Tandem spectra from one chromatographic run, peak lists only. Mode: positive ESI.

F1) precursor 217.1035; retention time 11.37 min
strong (>30%): 217.1050
medium (5-30%): 212.9545 168.9966 186.0088 86.0576 83.0835 87.0989 103.9794 189.0454 210.9814

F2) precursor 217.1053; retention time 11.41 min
strong (>30%): 217.1050
medium (5-30%): 171.2009 215.0724 122.9818 193.9646 194.9456 158.9302 169.9419 151.9358 111.1152
weak (<5%): 171.0406

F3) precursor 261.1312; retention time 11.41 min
strong (>30%): 261.1323
medium (5-30%): 202.1724 102.0896
weak (<5%): 251.8851 166.9894 186.9392

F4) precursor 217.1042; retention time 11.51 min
strong (>30%): 217.1048
medium (5-30%): 133.9258 215.0802 97.9891

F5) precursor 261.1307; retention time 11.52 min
strong (>30%): 261.1304
medium (5-30%): 125.0970 123.0831 90.9384 259.1223 115.9581 163.0172
weak (<5%): 186.9385 226.0832 225.0945 258.8496

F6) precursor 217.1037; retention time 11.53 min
strong (>30%): 217.1034
medium (5-30%): 139.9898 160.9781 109.0366 92.9016 195.1136 132.9570 181.1651 212.9548

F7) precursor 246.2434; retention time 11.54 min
strong (>30%): 246.2457
medium (5-30%): 243.9292 226.1742 106.0859 88.0744 184.1239

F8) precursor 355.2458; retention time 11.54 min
strong (>30%): 355.2478
medium (5-30%): 353.1935 177.1629 231.9007 83.0884 181.9670 174.1219 274.2591 275.8911 95.0814 293.1722 151.0833 174.9893 353.1587 292.8073 314.9725 275.0760 293.0755
weak (<5%): 314.0721

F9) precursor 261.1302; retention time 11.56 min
strong (>30%): 261.1300
medium (5-30%): 259.1189 203.0656 93.0694 245.1714
weak (<5%): 129.9310

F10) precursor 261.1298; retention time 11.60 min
strong (>30%): 261.1306
medium (5-30%): 260.1196
weak (<5%): 261.2790 261.2183

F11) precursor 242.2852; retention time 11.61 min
strong (>30%): 242.2867
medium (5-30%): 156.1392 218.8687 85.1030 156.0845
weak (<5%): 155.9769

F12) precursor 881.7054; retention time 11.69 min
strong (>30%): 881.7064
medium (5-30%): 311.2963 312.2954
weak (<5%): 621.6131 421.1243 877.7602 135.1143 187.8730 312.2081 131.0861 191.8798 105.0435 300.2718 326.2993 266.8465 878.7593 462.3106 572.4319 202.9968 239.1795 313.2930 597.4198 728.7322 109.0269 587.0892 133.9643 847.9265 877.7017 130.0626 710.8137 733.3652 297.0500 844.0145 874.5397 412.1967 527.7215

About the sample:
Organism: Homo sapiens
Instrument: maXis
Preparation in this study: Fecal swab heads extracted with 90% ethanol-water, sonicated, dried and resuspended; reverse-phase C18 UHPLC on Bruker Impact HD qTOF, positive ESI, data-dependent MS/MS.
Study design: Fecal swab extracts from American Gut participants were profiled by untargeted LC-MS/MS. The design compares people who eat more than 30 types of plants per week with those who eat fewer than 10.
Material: feces (swab extract)
Extract: 90% ethanol-water
Project: AMG Veg 500 09222016
